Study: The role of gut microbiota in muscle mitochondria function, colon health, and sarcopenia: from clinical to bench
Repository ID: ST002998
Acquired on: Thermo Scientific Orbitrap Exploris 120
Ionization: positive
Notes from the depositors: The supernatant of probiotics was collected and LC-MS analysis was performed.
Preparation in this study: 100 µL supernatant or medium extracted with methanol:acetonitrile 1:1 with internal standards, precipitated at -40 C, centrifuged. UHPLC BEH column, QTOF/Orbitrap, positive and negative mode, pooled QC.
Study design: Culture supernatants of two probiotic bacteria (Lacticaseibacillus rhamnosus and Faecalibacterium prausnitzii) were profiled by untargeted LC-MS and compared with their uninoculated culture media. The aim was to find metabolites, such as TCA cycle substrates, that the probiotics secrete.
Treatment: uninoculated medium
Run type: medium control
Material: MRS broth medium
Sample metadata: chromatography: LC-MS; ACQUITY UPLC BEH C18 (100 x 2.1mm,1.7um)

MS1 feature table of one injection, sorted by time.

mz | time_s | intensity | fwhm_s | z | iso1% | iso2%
864.7 | 188 | 1.6e6 | 3 | 1 | 34 | -
472.8 | 188 | 1.5e6 | 3 | - | - | -
960.7 | 188 | 1.5e6 | 3 | 1 | 37 | -
213.0 | 188 | 1.4e6 | 3 | - | - | -
962.7 | 188 | 1.4e6 | 3 | 1 | 18 | 24
374.8 | 188 | 1.4e6 | 3 | - | - | -
570.8 | 188 | 1.2e6 | 3 | - | - | -
316.9 | 188 | 9.7e5 | 4 | - | - | -
1058.7 | 188 | 7.8e5 | 3 | - | - | -
1060.7 | 188 | 7.7e5 | 3 | - | - | -
768.7 | 188 | 7.2e5 | 3 | - | - | -
866.7 | 188 | 7.2e5 | 2 | - | - | -
716.7 | 188 | 6.0e5 | 3 | 1 | 64 | -
723.8 | 188 | 5.6e5 | 3 | - | - | -
234.0 | 188 | 7.2e6 | 2 | - | - | -
94.9 | 188 | 5.7e6 | 5 | - | - | -
178.9 | 188 | 4.5e6 | 5 | - | - | -
332.0 | 188 | 1.8e6 | 3 | - | - | -
430.0 | 188 | 1.4e6 | 3 | - | - | -
588.1 | 188 | 1.2e6 | 3 | - | - | -
96.9 | 188 | 9.3e5 | 5 | - | - | -
527.9 | 188 | 9.2e5 | 3 | - | - | -
315.1 | 188 | 7.2e5 | 3 | - | - | -
490.1 | 189 | 1.7e6 | 3 | - | - | -
370.1 | 189 | 1.1e6 | 3 | 1 | 25 | -
672.2 | 189 | 8.9e5 | 3 | - | - | -
232.1 | 189 | 8.8e5 | 3 | 1 | 14 | -
317.0 | 189 | 6.1e5 | 3 | - | - | -
270.1 | 189 | 5.3e5 | 4 | - | - | -
156.0 | 190 | 1.6e6 | 3 | - | - | -
414.2 | 190 | 1.6e6 | 4 | 1 | 23 | -
547.2 | 190 | 1.2e6 | 3 | 1 | 24 | -
395.2 | 190 | 8.1e5 | 3 | - | - | -
145.1 | 190 | 7.3e5 | 5 | - | - | -
509.2 | 190 | 3.8e6 | 3 | 1 | 24 | -
228.2 | 190 | 2.8e6 | 5 | - | - | -
471.3 | 190 | 2.6e6 | 3 | 1 | 22 | 3
346.1 | 190 | 1.7e6 | 3 | 1 | 20 | -
658.2 | 190 | 1.5e6 | 3 | 1 | 30 | 19
452.2 | 190 | 1.3e6 | 4 | 1 | 20 | -
